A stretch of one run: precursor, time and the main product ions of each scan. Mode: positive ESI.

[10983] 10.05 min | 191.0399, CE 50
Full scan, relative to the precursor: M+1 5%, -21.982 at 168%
Product m/z:
98.2786,107.4085,125.5816,131.3625,173.0296,191.0402
rel. int.:
102,109,126,116,141,999

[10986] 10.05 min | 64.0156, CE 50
Product m/z:
43.1762,44.1441,48.1547,55.9060,56.8783
rel. int.:
999,903,882,985,991

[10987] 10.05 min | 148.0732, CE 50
Product m/z:
84.0443,85.0476,103.0581,130.0504,131.0535
rel. int.:
315,999,35,33,485

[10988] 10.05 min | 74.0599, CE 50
Product m/z:
46.0650,74.0600
rel. int.:
999,50

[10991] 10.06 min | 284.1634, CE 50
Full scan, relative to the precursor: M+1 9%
Product m/z:
61.0925,72.5120,97.6656,231.0907
rel. int.:
944,859,999,938

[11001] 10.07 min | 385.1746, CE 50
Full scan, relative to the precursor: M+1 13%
Product m/z:
75.9643,150.1806,184.0951,194.1275,205.9980,239.1044
rel. int.:
464,475,537,618,566,999

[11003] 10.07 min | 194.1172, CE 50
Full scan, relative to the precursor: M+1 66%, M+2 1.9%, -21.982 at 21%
Product m/z:
58.0653,107.0493,135.0440,194.1178
rel. int.:
371,202,999,394

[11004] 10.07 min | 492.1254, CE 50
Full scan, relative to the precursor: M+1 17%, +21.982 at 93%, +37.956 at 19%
Product m/z:
58.0214,68.4537,89.3551,93.8337,104.3644,128.3277,132.3788,252.0302,486.6184
rel. int.:
852,662,697,715,781,730,685,710,999

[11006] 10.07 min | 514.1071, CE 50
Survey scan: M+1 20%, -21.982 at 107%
Product m/z:
57.0818,168.9437,195.9911,197.9817,258.0643,299.2125,324.0498,333.9029
rel. int.:
586,659,999,582,634,543,763,582

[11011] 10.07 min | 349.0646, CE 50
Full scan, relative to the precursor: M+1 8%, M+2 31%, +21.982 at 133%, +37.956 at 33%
Product m/z:
116.0009,116.9842,159.0065,179.1394
rel. int.:
240,212,999,151

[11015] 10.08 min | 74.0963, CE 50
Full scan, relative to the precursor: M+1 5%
Product m/z:
46.0651,74.0964
rel. int.:
113,999

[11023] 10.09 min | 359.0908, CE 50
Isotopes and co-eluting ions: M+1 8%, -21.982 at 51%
Product m/z:
50.3886,72.8671,86.7035,104.2072,143.4587,164.4945,191.0398
rel. int.:
112,109,123,113,112,115,999

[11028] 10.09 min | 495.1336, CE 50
Product m/z:
56.5318,76.0932,134.3479,194.5469,264.0731,306.8652
rel. int.:
986,899,999,949,926,980

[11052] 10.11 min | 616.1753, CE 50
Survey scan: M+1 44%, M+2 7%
Product m/z:
79.0377,92.8671,95.0790,198.7862,497.1436,498.1484,557.1599,616.1758
rel. int.:
108,106,108,116,549,810,950,999

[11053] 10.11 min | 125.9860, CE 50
Product m/z:
45.5388,71.1350,108.0446
rel. int.:
647,584,999

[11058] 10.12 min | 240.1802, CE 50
Product m/z:
89.0602,119.9656,176.9160,192.9645
rel. int.:
999,775,829,774

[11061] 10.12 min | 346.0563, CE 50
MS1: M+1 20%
Product m/z:
74.7924,82.4121,94.9030,94.9152,144.7841,161.3546,175.6686,319.8195
rel. int.:
957,979,959,969,857,876,999,913

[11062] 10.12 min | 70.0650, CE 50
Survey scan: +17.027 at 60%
Product m/z:
48.3290,70.0651
rel. int.:
150,999

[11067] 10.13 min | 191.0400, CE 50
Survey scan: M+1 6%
Product m/z:
61.1912,70.5596,124.6835,191.0403
rel. int.:
294,318,359,999

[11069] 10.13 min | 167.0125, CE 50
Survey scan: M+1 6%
Product m/z:
44.9988,60.9998,84.9597
rel. int.:
124,130,999

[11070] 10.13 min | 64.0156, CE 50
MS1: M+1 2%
Product m/z:
40.0288,46.4235
rel. int.:
999,936

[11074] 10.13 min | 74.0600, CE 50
Product m/z:
46.0651,74.0600
rel. int.:
999,57

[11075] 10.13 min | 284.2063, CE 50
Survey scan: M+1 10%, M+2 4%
Product m/z:
76.4240,88.2472,94.5655,129.5854,175.7366,182.0063,256.3930
rel. int.:
846,942,999,973,916,963,943

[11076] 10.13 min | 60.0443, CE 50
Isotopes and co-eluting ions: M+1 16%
Product m/z:
42.0338,43.0178,60.0443
rel. int.:
22,360,999

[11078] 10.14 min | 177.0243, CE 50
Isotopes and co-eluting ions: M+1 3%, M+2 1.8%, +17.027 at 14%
Product m/z:
43.9337,117.9872,159.9982,177.0247
rel. int.:
370,395,865,999

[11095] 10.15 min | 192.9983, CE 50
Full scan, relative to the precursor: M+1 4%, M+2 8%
Product m/z:
45.0972,49.3652,49.6972,53.7630,57.1562,59.5235,62.0963,69.6414,73.9135,148.2150
rel. int.:
722,842,848,795,915,873,802,919,999,974

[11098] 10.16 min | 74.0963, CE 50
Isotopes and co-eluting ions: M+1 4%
Product m/z:
46.0651,74.0964
rel. int.:
110,999

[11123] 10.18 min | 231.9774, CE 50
Product m/z:
82.1637,89.5066,95.3308,159.9921,162.2638
rel. int.:
929,811,881,999,943

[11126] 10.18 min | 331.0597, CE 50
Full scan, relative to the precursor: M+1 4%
Product m/z:
83.4289,114.2157,114.2256,119.5850,132.0052,177.0240,295.3121
rel. int.:
150,188,171,152,152,999,181

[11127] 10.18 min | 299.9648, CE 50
Product m/z:
56.4055,74.4490,94.7966,101.4742,115.0874,151.9547,250.9642
rel. int.:
768,737,778,805,719,764,999

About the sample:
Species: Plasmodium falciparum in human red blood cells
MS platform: Thermo Orbitrap Exploris 240
Sample: material: red blood cells; time: 12 h; strain: PfD7-GFP; health: infected; treatment: vehicle (DMSO); chromatography: HILIC; Atlantis Premier BEH Z-HILIC (100 x 2.1mm, 1.7um)
Study: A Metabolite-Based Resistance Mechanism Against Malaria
